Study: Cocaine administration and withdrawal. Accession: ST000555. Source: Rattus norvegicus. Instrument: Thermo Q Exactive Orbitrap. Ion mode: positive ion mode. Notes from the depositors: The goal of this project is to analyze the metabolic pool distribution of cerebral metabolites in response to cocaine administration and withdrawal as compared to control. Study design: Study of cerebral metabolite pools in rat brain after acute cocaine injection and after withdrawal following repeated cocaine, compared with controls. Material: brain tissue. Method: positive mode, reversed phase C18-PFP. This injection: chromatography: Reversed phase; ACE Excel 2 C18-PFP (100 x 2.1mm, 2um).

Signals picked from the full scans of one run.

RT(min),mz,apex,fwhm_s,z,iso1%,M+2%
4.47,953.8,4.3e4,2,-,-,-
4.47,236.0,4.0e4,4,-,-,-
4.47,857.2,4.0e4,5,-,-,-
4.47,853.3,3.8e4,4,-,-,-
4.47,946.3,3.7e4,2,-,-,-
4.47,907.1,3.4e4,2,-,-,-
4.47,943.8,3.2e4,3,-,-,-
4.47,866.3,1.5e5,3,-,-,-
4.47,865.5,1.3e5,2,-,-,-
4.47,944.4,1.0e5,2,1,37,-
4.47,518.1,9.4e4,3,-,-,-
4.47,684.7,8.1e4,2,1,26,-
4.47,932.4,7.9e4,3,1,88,-
4.47,883.9,7.8e4,2,1,84,-
4.47,938.8,6.9e4,2,-,-,-
4.47,783.5,6.6e4,2,1,72,-
4.47,951.7,6.5e4,2,1,66,-
4.47,886.5,6.2e4,2,-,-,-
4.47,851.3,5.9e4,3,-,-,-
4.47,973.3,5.5e4,2,-,-,-
4.47,825.3,5.3e4,2,-,-,-
4.47,509.4,4.5e4,2,-,-,-
4.47,913.9,4.3e4,2,-,-,-
4.47,679.7,4.0e4,2,-,-,-
4.47,740.5,3.9e4,2,-,-,-
4.47,778.1,3.6e4,2,-,-,-
4.47,845.5,3.6e4,3,-,-,-
4.47,856.7,3.5e4,2,1,47,-
4.47,791.0,3.5e4,3,-,-,-
4.47,505.3,3.2e4,2,-,-,-
4.47,795.0,3.2e4,2,-,-,-
4.48,247.2,1.2e5,2,1,25,-
4.48,812.5,8.7e4,2,1,68,-
4.48,817.8,8.1e4,2,-,-,-
4.48,820.0,7.7e4,3,1,52,-
4.48,512.4,7.6e4,3,1,51,-
4.48,826.3,6.1e4,3,-,-,-
4.48,878.4,5.5e4,2,1,72,-
4.48,932.8,5.4e4,3,-,-,-
4.48,880.3,5.4e4,2,1,85,-
4.48,890.8,4.2e4,4,1,75,-
4.48,770.1,4.2e4,2,-,-,-
4.48,854.1,4.0e4,3,-,-,-
4.48,876.0,3.9e4,4,-,-,-
4.48,516.2,3.7e4,2,-,-,-
4.48,791.8,3.7e4,4,-,-,-
4.48,284.0,3.7e4,2,-,-,-
4.48,511.7,3.5e4,4,-,-,-
4.48,471.0,3.3e4,3,-,-,-
4.49,529.1,1.2e5,2,1,43,-
4.49,255.3,7.4e4,3,-,-,-
4.49,877.3,5.9e4,2,-,-,-
4.49,815.1,5.2e4,3,-,-,-
4.49,789.0,4.3e4,3,-,-,-
4.49,888.2,4.1e4,2,-,-,-
4.49,702.4,3.9e4,3,-,-,-
4.49,931.9,3.8e4,4,-,-,-
4.49,883.3,3.6e4,4,-,-,-
4.49,918.7,3.4e4,2,1,90,-
4.49,210.2,1.2e5,2,-,-,-
4.49,815.5,9.4e4,3,1,66,-
4.49,818.3,6.2e4,3,-,-,-
4.49,715.0,4.9e4,2,1,35,-
4.49,211.2,4.2e4,3,-,-,-
4.49,837.4,3.6e4,4,-,-,-
4.49,716.9,3.2e4,2,-,-,-
4.50,208.2,1.5e5,3,-,-,-
4.50,95.7,1.3e5,8,-,-,-
4.50,838.7,1.0e5,3,-,-,-
4.50,841.6,7.6e4,4,-,-,-
4.50,531.7,7.1e4,2,-,-,-
4.50,714.0,6.4e4,2,-,-,-
4.50,527.1,5.9e4,2,1,39,-
4.50,536.0,5.8e4,4,-,-,-
4.50,231.2,5.7e4,3,-,-,-
4.50,522.9,4.9e4,2,-,-,-
4.50,268.2,3.7e4,9,-,-,-
4.51,831.1,7.4e4,3,1,38,-
4.51,830.3,5.4e4,3,-,-,-
4.51,842.2,5.1e4,4,-,-,-
4.51,841.1,4.7e4,4,-,-,-
4.51,533.7,4.1e4,3,-,-,-
4.51,389.4,3.6e4,4,-,-,-
4.51,97.9,3.4e4,4,-,-,-
4.51,543.0,3.3e4,2,-,-,-
4.51,433.2,3.2e4,4,-,-,-
4.51,96.1,1.6e5,4,-,-,-
4.51,546.7,8.8e4,2,1,40,-
4.51,538.3,4.9e4,3,-,-,-
4.52,795.1,5.8e4,2,-,-,-
4.53,553.5,7.1e4,2,1,29,-
4.53,557.8,7.0e4,2,1,45,-
4.53,549.2,4.3e4,2,-,-,-
4.53,544.8,4.1e4,2,-,-,-
4.53,743.1,3.8e4,3,-,-,-
4.53,268.4,3.8e4,3,-,-,-
4.54,331.0,1.2e5,2,-,-,-
4.54,175.0,6.2e4,60,-,-,-
4.54,332.0,6.0e4,2,1,34,-
4.54,560.3,5.6e4,2,-,-,-
4.54,314.2,5.4e4,2,-,-,-
4.54,315.2,4.5e4,4,-,-,-
4.54,568.6,6.7e4,3,-,-,-
4.54,239.1,5.9e4,6,-,-,-
4.54,758.0,4.7e4,3,-,-,-
4.54,565.3,3.7e4,2,-,-,-
4.55,192.2,1.1e5,2,-,-,-
4.55,261.2,5.5e4,2,-,-,-
4.55,579.6,5.0e4,1,-,-,-
4.55,571.0,4.5e4,4,-,-,-
4.55,772.5,4.4e4,2,-,-,-
4.55,467.5,3.6e4,3,-,-,-
4.55,921.0,3.4e4,3,-,-,-
4.55,929.0,3.4e4,2,-,-,-
4.56,895.3,1.6e5,2,-,-,-
4.56,889.8,1.1e5,2,1,37,-
4.56,900.8,8.0e4,3,-,-,-
4.56,910.0,7.2e4,1,1,85,-
4.56,580.3,5.6e4,1,1,44,-
4.56,336.2,4.3e4,2,-,-,-
4.56,907.8,3.9e4,3,-,-,-
4.56,821.9,1.0e5,2,1,43,-
4.56,828.1,9.9e4,3,1,26,-
4.56,896.8,7.9e4,2,-,-,-
4.56,834.9,7.6e4,2,-,-,-
4.56,590.7,5.3e4,2,-,-,-
4.56,582.1,4.9e4,2,-,-,-
4.56,787.2,4.8e4,2,-,-,-
4.56,902.9,4.8e4,3,-,-,-
4.56,591.6,4.6e4,2,-,-,-
4.56,480.0,4.4e4,4,1,46,-
4.56,908.5,4.2e4,3,1,56,-
4.56,578.1,4.2e4,3,-,-,-
4.57,827.5,8.0e4,2,-,-,-
4.57,833.2,6.9e4,4,-,-,-
4.57,842.5,6.5e4,2,-,-,-
4.57,902.4,4.9e4,2,-,-,-
4.57,592.8,4.6e4,2,-,-,-
4.57,597.4,3.9e4,2,-,-,-
4.57,925.6,3.6e4,2,1,69,-
4.57,485.2,3.5e4,3,-,-,-
4.57,593.8,3.2e4,2,-,-,-
4.58,606.2,9.1e4,2,1,47,-
4.58,406.3,6.4e4,3,-,-,-
4.58,488.6,6.3e4,2,-,-,-
4.58,839.9,5.7e4,2,1,65,-
4.58,602.7,4.4e4,2,-,-,-
4.58,498.3,4.1e4,3,-,-,-
4.58,603.9,3.3e4,3,-,-,-
4.58,489.4,3.3e4,2,-,-,-
4.58,612.7,6.4e4,2,-,-,-
4.58,608.5,6.2e4,2,1,39,-
4.58,613.7,4.4e4,3,-,-,-
4.58,816.8,3.7e4,2,-,-,-
4.58,599.9,3.6e4,2,-,-,-
4.58,496.2,3.3e4,2,-,-,-
4.59,617.1,1.4e5,2,1,35,-
4.59,628.1,1.4e5,2,1,39,-
4.59,268.9,7.6e4,4,-,-,-
4.59,497.4,5.9e4,3,-,-,-
4.59,174.3,4.7e4,24,-,-,-
4.59,610.8,3.9e4,1,-,-,-
4.59,436.4,3.5e4,3,-,-,-
4.60,208.0,1.4e5,2,-,-,-
4.60,619.5,4.7e4,2,1,46,-
4.60,508.1,3.7e4,3,1,50,-
4.61,514.9,1.3e5,2,-,-,-
4.61,639.1,1.2e5,2,1,46,-
4.61,635.1,7.6e4,1,1,22,26
4.61,515.9,7.6e4,2,1,41,22
4.61,191.2,7.1e4,2,-,-,-
4.61,316.2,6.7e4,2,-,-,-
4.61,317.3,6.6e4,2,-,-,-
4.61,630.4,5.7e4,2,1,42,-
4.61,626.4,5.0e4,2,-,-,-
4.61,510.0,4.2e4,3,-,-,-
4.61,241.1,4.1e4,3,-,-,-
4.61,339.3,3.9e4,2,-,-,-
4.61,511.6,3.9e4,2,-,-,-
4.61,508.9,3.4e4,3,-,-,-
4.61,177.0,1.1e5,3,-,-,-
4.61,523.8,8.2e4,3,-,-,-
4.61,524.8,6.5e4,3,1,56,28
4.61,641.5,4.4e4,2,1,41,-
4.62,650.2,9.8e4,2,-,-,-
4.62,529.1,5.1e4,3,-,-,-
4.62,520.2,4.1e4,3,-,-,-
4.62,521.2,3.6e4,2,-,-,-
4.63,661.3,9.3e4,2,1,31,-
4.63,533.6,7.9e4,3,1,56,-
4.63,537.9,6.9e4,3,-,-,-
4.63,529.9,4.3e4,3,-,-,-
4.63,394.4,4.2e4,2,-,-,-
4.63,648.3,4.0e4,2,-,-,-
4.64,541.5,1.4e5,2,1,57,-
4.64,672.2,1.1e5,2,-,-,-
4.64,206.3,8.5e4,3,-,-,-
4.64,673.7,5.1e4,2,-,-,-
4.64,531.1,5.0e4,2,-,-,-
4.64,659.3,4.0e4,1,1,57,-
